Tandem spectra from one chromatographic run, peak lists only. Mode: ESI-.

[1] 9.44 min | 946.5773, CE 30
strong (>30%): 141.0168
medium (5-30%): 237.6544 546.5616
weak (<5%): 139.3575 545.1553 120.5708

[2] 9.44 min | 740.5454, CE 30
strong (>30%): 288.2922 740.5434 241.2171
medium (5-30%): 293.2135 152.9964 265.2181
weak (<5%): 279.2353 288.2512 305.2473 281.2521 100.0019 267.2353 172.1591 548.8257

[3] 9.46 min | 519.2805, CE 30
strong (>30%): 59.0139 113.0613 226.0715 104.9599 276.3315 87.0833 63.0448 57.0343 160.8960

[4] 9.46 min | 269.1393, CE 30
strong (>30%): 269.1408 101.9740

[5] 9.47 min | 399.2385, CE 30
strong (>30%): 59.0140 87.0084 70.8184 150.3590 101.6902

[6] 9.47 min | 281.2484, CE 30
strong (>30%): 281.2485
weak (<5%): 237.1858

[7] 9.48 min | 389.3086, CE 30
strong (>30%): 59.0138
medium (5-30%): 57.0345 87.0088 158.8783

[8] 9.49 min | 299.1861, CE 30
strong (>30%): 299.1890 59.0139 87.0085 128.9269 52.9988

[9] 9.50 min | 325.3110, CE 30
strong (>30%): 325.3131
medium (5-30%): 281.2102 59.0139 314.2563

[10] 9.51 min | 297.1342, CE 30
strong (>30%): 281.8655

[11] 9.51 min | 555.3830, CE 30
strong (>30%): 555.3811 59.0140 122.2776 343.1366

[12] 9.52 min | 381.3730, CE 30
strong (>30%): 54.9979 368.2364 278.3014 80.1096

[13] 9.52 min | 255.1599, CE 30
strong (>30%): 255.1615 211.1700

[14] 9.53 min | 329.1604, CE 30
strong (>30%): 59.0138 329.1639
medium (5-30%): 87.0090 143.0715 131.0364

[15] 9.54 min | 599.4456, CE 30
strong (>30%): 277.1226 339.3278 146.0827
medium (5-30%): 130.0329 217.1206 313.0705

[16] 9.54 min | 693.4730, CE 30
strong (>30%): 280.8007 72.9136 522.9505 149.0574

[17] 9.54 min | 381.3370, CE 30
strong (>30%): 173.1797 156.8435 105.9771 325.9330

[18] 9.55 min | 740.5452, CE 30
strong (>30%): 288.2923 740.5456 241.2170
medium (5-30%): 265.2168 152.9959 267.2327 305.2489 279.2325 289.2964
weak (<5%): 253.2170 251.2021 469.2569 377.2107 281.2487 171.0069

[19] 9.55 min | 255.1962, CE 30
strong (>30%): 255.1968
weak (<5%): 176.0719

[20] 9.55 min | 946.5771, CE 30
strong (>30%): 141.0167
weak (<5%): 499.7869 135.9399 135.9252

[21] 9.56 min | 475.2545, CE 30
strong (>30%): 59.0137 244.9742
medium (5-30%): 54.0358 62.9193 213.8036

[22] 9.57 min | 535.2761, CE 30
strong (>30%): 59.0140 413.0224 97.0662 276.0271 385.6967 267.9077 73.0040 99.0453

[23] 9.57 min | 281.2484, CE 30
strong (>30%): 281.2485
weak (<5%): 237.1861

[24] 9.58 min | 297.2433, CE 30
strong (>30%): 297.2432
weak (<5%): 259.9466

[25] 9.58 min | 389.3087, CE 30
strong (>30%): 59.0138
medium (5-30%): 87.0089 52.9439 289.0745

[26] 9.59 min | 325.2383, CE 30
strong (>30%): 325.2354
medium (5-30%): 281.2129 57.0347

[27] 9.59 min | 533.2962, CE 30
strong (>30%): 59.0139 99.0456 223.1413 113.0606 273.2035

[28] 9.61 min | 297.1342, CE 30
strong (>30%): 150.9511

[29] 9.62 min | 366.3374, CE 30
strong (>30%): 366.3374
medium (5-30%): 54.3506 64.3156 129.8924 59.7713 227.2616

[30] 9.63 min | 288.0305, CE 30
strong (>30%): 59.0138
medium (5-30%): 227.9735 203.9724
weak (<5%): 185.9642 228.9814 75.0050

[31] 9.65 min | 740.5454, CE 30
strong (>30%): 288.2925 740.5462 241.2172
medium (5-30%): 152.9957 289.2959
weak (<5%): 469.2575 377.2097 171.0062 451.2468

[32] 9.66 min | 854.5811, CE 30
strong (>30%): 303.2329 304.2364 268.2358 267.2328 780.5465 305.2397
medium (5-30%): 269.2401 779.5412 493.3112 494.3196 168.0426 120.8806
weak (<5%): 745.3473 438.0035

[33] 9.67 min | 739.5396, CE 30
strong (>30%): 288.2925 241.2172
medium (5-30%): 287.2863 152.9958 739.5426
weak (<5%): 469.2576 171.0059 451.2429 377.2103

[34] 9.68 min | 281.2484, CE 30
strong (>30%): 281.2485
weak (<5%): 237.1854

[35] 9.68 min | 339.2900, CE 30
strong (>30%): 339.2907
medium (5-30%): 84.0100

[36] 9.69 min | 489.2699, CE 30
strong (>30%): 59.0138 489.2770 143.0712 97.0658 123.8959 297.9162 104.0207

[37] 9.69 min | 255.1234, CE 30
strong (>30%): 255.2324
medium (5-30%): 255.1968
weak (<5%): 255.1605 255.2599 255.1241

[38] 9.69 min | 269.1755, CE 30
strong (>30%): 269.1768 57.0347

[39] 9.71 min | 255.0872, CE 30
strong (>30%): 126.1225

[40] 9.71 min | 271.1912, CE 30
strong (>30%): 271.1930 87.0087 183.1039 227.1276 97.0659 253.1802 57.0348 73.0294 213.1483 262.7556 67.9282

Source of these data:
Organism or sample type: Caenorhabditis elegans
Instrument: Thermo Orbitrap ID-X Tribrid
Sample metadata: genotype: osm-8(dr170) ptr-23(dr180) double mutant; time: day 1 adult; method: negative mode lipidomics, C18; medium: NGM plates with OP50, 51 mM NaCl; material: whole worms (day 1 adults); sample source: C.Elegans tissue
Dataset: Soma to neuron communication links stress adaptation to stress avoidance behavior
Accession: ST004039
